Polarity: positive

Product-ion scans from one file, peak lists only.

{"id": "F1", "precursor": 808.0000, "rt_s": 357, "ms2": {"421.3484": 10000,"439.3588": 8843,"799.4910": 5532,"601.4124": 3774,"619.4210": 3376,"403.3382": 3088,"207.1748": 2474,"637.4349": 2378,"189.1640": 2229,"457.3704": 2068,"409.3467": 1860,"654.4594": 1763,"391.3369": 1577,"201.1647": 1555,"422.3513": 1127,"800.4955": 1039,"187.1481": 1014,"440.3599": 990,"583.4005": 889,"781.4772": 872,"203.1802": 859,"175.1480": 829}}

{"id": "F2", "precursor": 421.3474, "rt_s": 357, "ms2": {"421.3470": 10000}}

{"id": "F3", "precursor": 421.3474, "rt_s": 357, "ms2": {"421.3494": 10000,"403.3385": 1144,"119.0847": 614}}

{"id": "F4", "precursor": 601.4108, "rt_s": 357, "ms2": {"601.4103": 10000}}

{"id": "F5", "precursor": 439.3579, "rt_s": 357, "ms2": {"439.3576": 10000}}

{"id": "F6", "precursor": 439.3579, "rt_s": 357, "ms2": {"439.3584": 10000,"421.3466": 2483}}

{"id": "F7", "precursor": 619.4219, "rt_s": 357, "ms2": {"619.4222": 10000}}

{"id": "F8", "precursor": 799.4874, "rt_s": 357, "ms2": {"799.4867": 10000}}

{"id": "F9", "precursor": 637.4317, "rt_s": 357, "ms2": {"637.4330": 10000}}

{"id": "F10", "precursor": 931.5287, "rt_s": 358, "ms2": {"931.5279": 10000}}

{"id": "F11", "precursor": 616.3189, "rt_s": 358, "ms2": {"616.3187": 10000}}

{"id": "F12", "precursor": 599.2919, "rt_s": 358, "ms2": {"599.2911": 10000}}

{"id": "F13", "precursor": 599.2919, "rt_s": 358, "ms2": {"571.2951": 10000,"73.0280": 7588,"599.2974": 6548}}

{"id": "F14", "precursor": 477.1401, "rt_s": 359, "ms2": {"477.1408": 10000}}

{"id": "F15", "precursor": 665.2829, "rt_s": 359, "ms2": {"665.2846": 10000}}

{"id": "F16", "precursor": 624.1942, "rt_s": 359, "ms2": {"621.1924": 10000,"622.1896": 2825,"433.1158": 636,"54.0093": 237,"287.0571": 179,"434.1195": 141,"624.1950": 125}}

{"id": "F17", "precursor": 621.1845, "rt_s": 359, "ms2": {"621.1891": 10000}}

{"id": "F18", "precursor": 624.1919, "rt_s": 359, "ms2": {"287.0558": 10000,"288.0593": 9351,"289.0608": 7388,"290.0627": 4592,"436.1207": 4299,"435.1195": 3074,"434.1170": 2362,"624.1920": 2356,"129.0554": 1561}}

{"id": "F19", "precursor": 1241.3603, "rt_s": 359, "ms2": {"1241.3594": 10000}}

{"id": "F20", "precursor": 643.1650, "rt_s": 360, "ms2": {"643.1627": 10000}}

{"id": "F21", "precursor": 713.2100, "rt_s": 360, "ms2": {"713.2145": 10000}}

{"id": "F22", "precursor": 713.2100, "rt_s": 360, "ms2": {"327.0899": 10000,"713.2168": 7188,"351.0905": 2832,"297.0793": 1528,"429.1221": 1370,"323.0942": 1000,"593.1729": 752,"393.1004": 580,"411.1131": 578,"381.1014": 452,"447.1310": 359,"249.0786": 261,"105.0340": 260,"285.0775": 239,"695.2070": 210,"309.0789": 195,"337.1083": 195,"375.0870": 176,"363.0929": 152,"308.0706": 141}}

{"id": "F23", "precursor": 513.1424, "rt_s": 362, "ms2": {"54.0098": 10000,"513.1434": 5942,"177.0561": 2800,"459.2251": 2225,"375.1671": 2012,"392.1943": 2003,"357.1567": 1820,"68.0126": 1421,"397.1495": 1231,"253.1452": 902,"235.1345": 847,"251.1873": 663,"460.2282": 596,"211.1707": 489,"393.1968": 435,"391.2343": 417,"376.1704": 416}}

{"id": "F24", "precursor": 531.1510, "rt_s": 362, "ms2": {"531.1539": 10000}}

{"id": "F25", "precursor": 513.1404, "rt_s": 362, "ms2": {"163.0399": 10000}}

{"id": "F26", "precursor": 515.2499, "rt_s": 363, "ms2": {"515.2510": 10000}}

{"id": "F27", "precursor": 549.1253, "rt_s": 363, "ms2": {"549.1251": 10000}}

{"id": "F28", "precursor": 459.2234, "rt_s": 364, "ms2": {"459.2253": 10000}}

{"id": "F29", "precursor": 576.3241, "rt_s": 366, "ms2": {"576.3240": 10000}}

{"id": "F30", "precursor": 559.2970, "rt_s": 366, "ms2": {"559.2964": 10000}}
